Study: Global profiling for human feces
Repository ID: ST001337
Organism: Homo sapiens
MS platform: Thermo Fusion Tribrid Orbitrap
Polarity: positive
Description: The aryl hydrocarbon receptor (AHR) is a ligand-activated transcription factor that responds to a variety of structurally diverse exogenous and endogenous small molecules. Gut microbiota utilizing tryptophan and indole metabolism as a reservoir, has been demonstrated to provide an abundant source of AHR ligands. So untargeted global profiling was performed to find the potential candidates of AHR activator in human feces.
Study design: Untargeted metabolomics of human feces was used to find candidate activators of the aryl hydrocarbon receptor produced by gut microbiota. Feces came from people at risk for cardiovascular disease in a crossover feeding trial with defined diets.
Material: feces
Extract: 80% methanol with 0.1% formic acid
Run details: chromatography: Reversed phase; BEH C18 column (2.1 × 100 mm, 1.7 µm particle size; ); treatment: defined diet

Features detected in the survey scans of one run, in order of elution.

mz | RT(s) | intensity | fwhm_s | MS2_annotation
227.103 | 139 | 3.8e6 | 7 |
215.139 | 139 | 2.6e6 | 12 | C10H19N2O3+
299.170 | 140 | 5.8e6 | 7 |
169.062 | 140 | 2.4e6 | 7 |
321.152 | 140 | 1.8e6 | 7 |
152.071 | 140 | 1.6e6 | 7 | C8H10NO2+
204.102 | 140 | 1.4e6 | 6 |
120.081 | 144 | 8.0e7 | 6 | C8H10N+
166.086 | 144 | 7.9e7 | 6 | Phenylalanine, C9H11NO2 [M+H]+
103.055 | 144 | 7.0e6 | 6 |
95.049 | 144 | 1.7e6 | 9 |
131.049 | 144 | 1.6e6 | 6 |
100.076 | 146 | 4.1e7 | 7 |
97.029 | 146 | 1.6e6 | 13 |
279.170 | 147 | 5.5e6 | 6 |
219.134 | 149 | 1.6e6 | 6 | Serylleucine, C9H18N2O4 [M+H]+
143.070 | 151 | 4.0e6 | 8 | C7H11O3+
213.123 | 151 | 2.2e6 | 7 |
319.136 | 151 | 1.7e6 | 13 |
185.081 | 151 | 1.6e6 | 19 |
100.076 | 152 | 4.2e7 | 20 |
162.055 | 152 | 8.9e6 | 7 | C9H8NO2+
208.061 | 152 | 8.6e6 | 7 | C10H10NO4+
85.029 | 152 | 2.7e6 | 18 | C4H5O2+
211.108 | 152 | 1.7e6 | 6 |
309.181 | 154 | 4.3e6 | 6 | C16H25N2O4+
203.139 | 156 | 4.0e6 | 6 |
158.081 | 156 | 3.0e6 | 11 | C7H12NO3+
244.097 | 157 | 3.9e6 | 5 | C14H14NO3+
196.097 | 158 | 4.5e6 | 6 | C10H14NO3+
218.081 | 158 | 3.1e6 | 5 |
166.086 | 159 | 1.0e7 | 7 | Phenylalanine, C9H11NO2 [M+H]+
100.076 | 160 | 1.6e7 | 6 |
220.118 | 160 | 8.3e6 | 5 | pantothenic acid, C9H17NO5 [M+H]+
274.108 | 160 | 4.3e6 | 6 | C15H16NO4+
233.150 | 160 | 4.2e6 | 6 |
200.092 | 160 | 1.9e6 | 13 |
189.124 | 162 | 1.7e6 | 7 |
174.091 | 163 | 9.1e6 | 7 | C11H12NO+
226.107 | 164 | 7.6e6 | 6 | C11H16NO4+
195.123 | 164 | 2.1e6 | 6 |
236.103 | 165 | 2.5e6 | 5 | C11H14N3O3+
238.107 | 165 | 1.5e6 | 6 |
230.118 | 166 | 9.8e6 | 5 | C14H16NO2+
248.114 | 168 | 1.9e6 | 5 |
168.066 | 169 | 3.4e6 | 6 | C8H10NO3+
227.103 | 169 | 1.8e6 | 10 | PyroGlu-Pro, C10H14N2O4 [M+H]+
306.170 | 171 | 1.5e6 | 5 |
295.165 | 172 | 3.3e6 | 6 | C15H23N2O4+
238.071 | 172 | 1.8e6 | 11 | C11H12NO5+
233.150 | 175 | 3.4e6 | 6 |
189.123 | 175 | 1.8e6 | 6 |
293.186 | 176 | 1.6e6 | 6 | C16H25N2O3+
200.092 | 181 | 3.6e6 | 6 |
264.109 | 182 | 2.5e6 | 4 |
100.076 | 183 | 1.2e7 | 19 |
197.092 | 183 | 1.4e6 | 12 | C9H13N2O3+
231.170 | 185 | 4.8e6 | 6 |
115.076 | 188 | 4.2e6 | 8 | C6H11O2+
271.081 | 191 | 1.9e6 | 5 | C12H15O7+
100.076 | 193 | 1.0e7 | 7 |
188.071 | 193 | 1.0e7 | 6 |
205.097 | 193 | 3.9e6 | 6 | Tryptophan, C11H12N2O2 [M+H]+
229.155 | 194 | 2.6e6 | 9 |
127.076 | 196 | 1.5e6 | 11 | C7H11O2+
100.076 | 200 | 1.1e7 | 9 |
225.123 | 200 | 2.9e6 | 6 | C11H17N2O3+
238.071 | 201 | 1.5e6 | 8 |
211.083 | 202 | 9.2e6 | 5 | 1,3,7-trimethyluric acid, C8H10N4O3 [M+H]+
231.170 | 202 | 8.6e6 | 7 | C11H23N2O3+
243.077 | 202 | 1.4e6 | 5 |
239.149 | 204 | 4.6e6 | 6 | C10H23O6+
100.076 | 207 | 1.0e7 | 6 |
218.139 | 207 | 1.9e6 | 6 |
290.102 | 207 | 1.6e6 | 6 | C15H16NO5+
229.155 | 210 | 3.4e6 | 9 |
100.076 | 211 | 9.8e6 | 3 |
319.152 | 213 | 1.7e6 | 6 |
100.076 | 214 | 9.9e6 | 6 |
100.076 | 216 | 9.1e6 | 7 |
181.050 | 219 | 1.5e6 | 6 | C9H9O4+
210.113 | 222 | 2.9e6 | 7 | C11H16NO3+
143.070 | 222 | 1.4e6 | 14 | C7H11O3+
100.076 | 223 | 9.7e6 | 12 |
231.170 | 226 | 5.4e6 | 6 |
233.129 | 226 | 3.9e6 | 5 |
377.178 | 226 | 1.5e6 | 13 |
223.108 | 227 | 2.1e6 | 5 | C11H15N2O3+
197.129 | 227 | 1.9e6 | 6 | C10H17N2O2+
113.964 | 228 | 1.7e6 | 186 |
244.133 | 229 | 1.4e6 | 6 |
208.060 | 231 | 5.4e7 | 6 | C10H10NO4+
162.055 | 231 | 5.4e7 | 6 |
190.050 | 231 | 9.1e6 | 6 |
230.042 | 231 | 1.4e6 | 5 |
210.113 | 234 | 5.1e6 | 5 | C11H16NO3+
156.102 | 236 | 2.4e7 | 7 | C8H14NO2+
100.076 | 236 | 9.5e6 | 10 |
174.113 | 238 | 7.2e6 | 12 | C8H16NO3+
283.175 | 238 | 3.0e6 | 6 | C12H26O7 [M+H]+
247.108 | 238 | 2.5e6 | 6 | C13H15N2O3+
265.155 | 238 | 1.6e6 | 6 |
100.076 | 240 | 9.6e6 | 24 |
195.088 | 240 | 3.3e6 | 7 |
232.097 | 240 | 2.9e6 | 6 | C13H14NO3+
309.181 | 242 | 2.2e6 | 6 |
182.081 | 244 | 2.4e6 | 5 | C9H12NO3+
164.071 | 244 | 1.8e6 | 6 | C9H10NO2+
217.097 | 246 | 7.3e6 | 6 |
144.081 | 246 | 4.9e6 | 6 |
191.154 | 247 | 2.2e6 | 7 |
162.055 | 248 | 6.8e6 | 8 | C9H8NO2+
208.060 | 248 | 6.4e6 | 8 | C10H10NO4+
188.107 | 248 | 4.0e6 | 8 | C12H14NO+
245.186 | 250 | 3.1e6 | 6 |
130.159 | 253 | 1.6e7 | 9 |
256.191 | 253 | 1.9e6 | 11 | C14H26NO3+
185.129 | 259 | 3.0e6 | 6 | C9H17N2O2+
231.113 | 261 | 2.1e7 | 6 | Tetrahydroharman-3-carboxylic acid, C13H14N2O2 [M+H]+
214.086 | 261 | 3.7e6 | 6 | C13H12NO2+
158.097 | 262 | 5.6e6 | 6 | C11H12N+
100.076 | 265 | 9.4e6 | 5 |
144.102 | 267 | 1.9e6 | 54 | C7H14NO2+
100.076 | 268 | 9.6e6 | 20 |
229.097 | 268 | 2.8e6 | 6 |
123.044 | 268 | 1.4e6 | 8 |
245.186 | 270 | 3.4e6 | 6 |
239.139 | 270 | 1.9e6 | 6 | C12H19N2O3+
244.097 | 272 | 2.7e6 | 6 | C14H14NO3+
347.124 | 274 | 2.6e6 | 7 |
100.076 | 278 | 8.3e6 | 6 |
231.113 | 281 | 1.1e7 | 6 | Tetrahydroharman-3-carboxylic acid, C13H14N2O2 [M+H]+
158.097 | 281 | 3.1e6 | 5 | C11H12N+
214.086 | 281 | 2.1e6 | 5 | C13H12NO2+
158.118 | 286 | 6.0e6 | 8 | C8H16NO2+
275.139 | 288 | 1.7e6 | 6 | C15H19N2O3+
309.097 | 288 | 1.6e6 | 5 |
180.982 | 290 | 1.4e6 | 7 | C6H7Cl2O2+
245.128 | 292 | 2.1e6 | 6 | C14H17N2O2+
146.060 | 297 | 2.4e7 | 5 |
192.066 | 297 | 1.3e7 | 5 | C10H10NO3+
174.055 | 297 | 3.6e6 | 5 | C10H8NO2+
275.103 | 297 | 2.0e6 | 5 |
100.076 | 299 | 7.6e6 | 6 |
258.206 | 313 | 3.1e6 | 6 | C14H28NO3+
354.145 | 314 | 1.4e6 | 6 |
146.060 | 315 | 2.6e6 | 8 | C9H8NO+
121.101 | 318 | 5.3e6 | 5 | C9H13+
227.128 | 318 | 3.3e6 | 6 | C12H19O4+
191.107 | 318 | 3.1e6 | 6 | C12H15O2+
163.112 | 318 | 2.6e6 | 6 | C11H15O+
209.117 | 318 | 1.8e6 | 6 |
100.076 | 319 | 8.5e6 | 9 |
193.122 | 319 | 3.3e6 | 5 |
134.060 | 322 | 1.5e7 | 5 |
100.076 | 322 | 7.6e6 | 6 |
134.060 | 325 | 9.8e7 | 5 |
100.076 | 325 | 8.4e6 | 3 |
135.064 | 325 | 8.2e6 | 4 |
134.060 | 327 | 9.4e7 | 8 |
100.076 | 327 | 8.2e6 | 15 |
119.086 | 327 | 5.1e6 | 4 |
135.064 | 328 | 7.6e6 | 7 |
207.102 | 328 | 4.6e6 | 6 | C12H15O3+
135.117 | 328 | 3.6e6 | 7 |
189.091 | 328 | 2.3e6 | 6 |
265.105 | 328 | 1.4e6 | 7 |
179.107 | 329 | 1.4e7 | 6 | C11H15O2+
119.086 | 329 | 1.1e7 | 5 |
225.112 | 329 | 5.1e6 | 6 | C12H17O4+
91.054 | 329 | 5.1e6 | 6 |
165.091 | 329 | 4.0e6 | 6 | C10H13O2+
161.096 | 329 | 2.9e6 | 6 |
133.101 | 329 | 2.4e6 | 6 |
137.096 | 329 | 2.2e6 | 6 |
243.123 | 329 | 2.1e6 | 6 |
148.076 | 329 | 1.9e6 | 6 |
211.133 | 335 | 8.5e6 | 6 | C12H19O3+
193.122 | 335 | 2.9e6 | 6 |
146.060 | 336 | 4.3e6 | 6 | C9H8NO+
269.175 | 338 | 1.9e6 | 5 | C15H25O4+
186.113 | 342 | 7.8e6 | 6 | C9H16NO3+
100.076 | 342 | 7.7e6 | 7 |
251.164 | 343 | 1.8e6 | 6 |
179.107 | 347 | 1.6e6 | 7 |
560.328 | 348 | 1.5e6 | 5 |
100.076 | 349 | 7.5e6 | 12 |
164.071 | 354 | 5.8e6 | 12 | C9H10NO2+
182.081 | 354 | 3.5e6 | 12 | C9H12NO3+
325.176 | 354 | 3.2e6 | 6 |
136.076 | 354 | 1.9e6 | 12 |
235.108 | 355 | 5.8e6 | 5 |
100.076 | 358 | 7.4e6 | 3 |
100.076 | 361 | 7.9e6 | 9 |
159.117 | 366 | 6.2e6 | 6 |
203.143 | 366 | 5.6e6 | 6 |
119.086 | 366 | 5.4e6 | 6 |
249.148 | 366 | 2.7e6 | 5 | C15H21O3+
115.076 | 366 | 2.2e6 | 6 |
267.159 | 366 | 1.7e6 | 5 |
